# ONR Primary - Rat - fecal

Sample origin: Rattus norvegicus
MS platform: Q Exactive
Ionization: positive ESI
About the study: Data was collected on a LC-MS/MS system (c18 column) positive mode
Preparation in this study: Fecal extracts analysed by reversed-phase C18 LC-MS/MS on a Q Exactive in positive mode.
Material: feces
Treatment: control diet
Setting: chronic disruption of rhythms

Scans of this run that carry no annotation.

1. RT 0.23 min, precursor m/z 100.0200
- {56.9653, 715}
- {58.9539, 489}
- {58.9983, 6184}
- {77.0086, 4327}
- {82.0140, 10000}
- {83.0145, 491}
- {95.0190, 824}

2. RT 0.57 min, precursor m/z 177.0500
- {55.9350, 2098}
- {90.9477, 1805}
- {128.9506, 4609}
- {135.9458, 2268}
- {141.0700, 1014}
- {142.0780, 10000}
- {146.9616, 4292}
- {153.9562, 2659}
- {160.0512, 4148}
- {160.0757, 4822}

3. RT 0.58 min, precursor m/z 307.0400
- {169.0658, 432}
- {170.0725, 762}
- {205.0415, 1675}
- {206.0570, 889}
- {207.0387, 10000}
- {208.0420, 2529}
- {289.0131, 474}
- {307.0414, 762}

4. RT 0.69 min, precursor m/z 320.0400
- {116.0703, 645}
- {168.0574, 2118}
- {175.0310, 1643}
- {189.0867, 477}
- {193.0411, 506}
- {203.0260, 10000}
- {221.0366, 1293}
- {320.0364, 3721}

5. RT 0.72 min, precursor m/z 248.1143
- {53.0753, 152}
- {72.9813, 140}
- {84.9599, 1431}
- {174.9005, 688}
- {192.9108, 1095}
- {210.9219, 804}
- {217.0961, 204}
- {230.1038, 1598}
- {238.9162, 249}
- {248.1144, 10000}

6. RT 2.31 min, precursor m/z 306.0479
- {51.0374, 255}
- {59.9565, 253}
- {123.9610, 334}
- {136.0770, 359}
- {235.8179, 353}
- {258.0453, 1765}
- {291.0250, 1411}
- {306.0482, 10000}

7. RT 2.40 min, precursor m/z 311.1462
- {51.0393, 356}
- {84.0813, 478}
- {93.9152, 429}
- {187.1116, 710}
- {247.1490, 686}
- {265.1591, 2130}
- {311.1451, 10000}

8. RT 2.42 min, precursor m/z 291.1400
- {53.0545, 461}
- {102.0375, 1121}
- {116.9714, 537}
- {128.0530, 10000}
- {179.2292, 760}
- {180.0040, 649}
- {273.1273, 2406}

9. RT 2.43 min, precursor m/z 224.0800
- {67.0546, 928}
- {125.0154, 8823}
- {163.0311, 981}
- {165.0107, 435}
- {179.0624, 5903}
- {189.0467, 1088}
- {206.0733, 1261}
- {207.0574, 10000}
- {208.0609, 483}
- {224.0840, 2045}

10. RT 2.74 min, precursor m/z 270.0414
- {159.1171, 415}
- {178.0431, 524}
- {196.0517, 552}
- {206.0370, 2607}
- {211.0050, 468}
- {229.0161, 1439}
- {247.0266, 10000}

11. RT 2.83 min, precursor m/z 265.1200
- {75.0267, 5744}
- {96.9248, 2401}
- {131.0495, 4578}
- {133.0650, 10000}
- {145.0656, 2913}
- {171.0809, 4811}
- {207.1173, 2861}

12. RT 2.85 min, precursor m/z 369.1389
- {55.9699, 561}
- {56.0822, 606}
- {59.9159, 555}
- {62.8904, 681}
- {174.8390, 782}
- {180.8249, 717}
- {226.0449, 10000}
- {298.0976, 743}
- {364.7400, 779}
- {369.1400, 6694}

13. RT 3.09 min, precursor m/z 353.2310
- {95.0493, 5275}
- {97.0649, 4333}
- {166.0909, 4362}
- {228.0614, 10000}
- {317.2125, 4936}
- {353.2350, 4949}

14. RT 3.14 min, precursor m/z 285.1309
- {105.0700, 715}
- {107.0857, 925}
- {119.0856, 1029}
- {123.0453, 809}
- {133.1023, 923}
- {145.1016, 841}
- {157.1027, 709}
- {239.1796, 944}
- {267.2113, 1317}
- {285.1306, 10000}

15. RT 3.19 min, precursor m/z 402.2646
- {54.9803, 235}
- {340.2659, 365}
- {384.2556, 677}
- {402.2638, 10000}

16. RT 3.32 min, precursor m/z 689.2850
- {62.9565, 566}
- {67.8945, 547}
- {126.0926, 568}
- {176.8728, 600}
- {180.1017, 2380}
- {181.8285, 665}
- {343.1650, 5586}
- {344.1736, 10000}
- {466.2353, 1144}
- {591.3179, 3293}

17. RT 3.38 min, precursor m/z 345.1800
- {178.0835, 746}
- {190.0840, 2184}
- {202.0838, 811}
- {327.1676, 10000}
- {328.1712, 459}
- {345.1773, 7236}

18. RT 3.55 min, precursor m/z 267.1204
- {84.0813, 615}
- {107.0862, 716}
- {109.1010, 526}
- {138.1289, 891}
- {143.0861, 755}
- {147.0806, 544}
- {181.1011, 585}
- {197.0991, 511}
- {207.1187, 586}
- {267.1200, 10000}

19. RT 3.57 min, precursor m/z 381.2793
- {81.0701, 1165}
- {95.0856, 1188}
- {145.1014, 937}
- {157.1017, 2247}
- {195.1172, 993}
- {197.1326, 1072}
- {211.1491, 928}
- {223.1494, 1178}
- {363.2689, 2335}
- {381.2769, 10000}

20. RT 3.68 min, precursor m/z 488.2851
- {110.0714, 980}
- {178.0980, 2922}
- {180.1021, 544}
- {184.1082, 427}
- {196.1084, 10000}
- {447.2726, 493}

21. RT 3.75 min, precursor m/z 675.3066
- {140.0685, 842}
- {291.1423, 901}
- {343.1649, 10000}
- {344.1721, 1395}
- {396.4271, 926}
- {468.2496, 1776}
- {549.7767, 829}
- {580.0493, 806}
- {623.7214, 837}
- {626.4844, 839}

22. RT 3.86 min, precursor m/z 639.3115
- {212.0660, 5542}
- {224.0662, 8149}
- {345.1553, 10000}
- {346.1580, 693}
- {389.1454, 5337}
- {390.1488, 577}
- {470.2417, 1219}
- {514.2295, 4006}
- {515.2329, 541}
- {639.3088, 1140}

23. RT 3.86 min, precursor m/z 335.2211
- {91.0545, 5615}
- {93.0700, 3857}
- {95.0857, 4746}
- {135.1169, 5195}
- {210.1128, 4585}
- {253.1955, 4033}
- {271.2055, 10000}
- {289.2167, 8486}
- {317.2113, 4048}
- {335.2252, 5942}

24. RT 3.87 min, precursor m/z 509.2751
- {144.0810, 3635}
- {168.1021, 1506}
- {180.1021, 10000}
- {181.1057, 578}
- {217.0975, 1167}
- {293.1859, 660}
- {305.1859, 483}

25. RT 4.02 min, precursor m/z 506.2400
- {171.0919, 2150}
- {180.1015, 461}
- {401.2002, 1398}
- {419.2087, 1514}
- {437.2221, 1339}
- {465.2164, 1632}
- {483.2272, 10000}
- {484.2304, 451}
- {501.2361, 1021}
- {506.2424, 732}

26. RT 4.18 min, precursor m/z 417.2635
- {95.0857, 2493}
- {107.0856, 4011}
- {157.1015, 2301}
- {273.1490, 2598}
- {275.1640, 2303}
- {353.2483, 3311}
- {363.2327, 4241}
- {381.2424, 10000}
- {399.2530, 7734}
- {417.2678, 5435}

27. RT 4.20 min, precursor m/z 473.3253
- {81.0704, 1163}
- {93.0701, 1578}
- {95.0858, 853}
- {107.0855, 1570}
- {109.1011, 958}
- {121.1015, 1244}
- {145.1023, 938}
- {149.0964, 795}
- {441.7933, 817}
- {473.3240, 10000}

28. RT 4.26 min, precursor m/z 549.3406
- {299.1753, 4336}
- {300.1830, 10000}
- {301.1875, 779}
- {424.2600, 768}
- {425.2672, 873}
- {549.3422, 2266}

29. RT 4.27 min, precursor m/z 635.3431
- {148.0732, 1244}
- {202.0840, 3425}
- {204.0631, 1523}
- {206.0791, 2057}
- {327.1687, 1110}
- {331.1629, 10000}
- {332.1654, 967}
- {635.3398, 486}

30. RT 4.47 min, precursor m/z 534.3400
- {344.2231, 2117}
- {362.2329, 10000}
- {363.2389, 836}
- {447.2431, 720}
- {465.2558, 708}
- {534.3389, 1193}
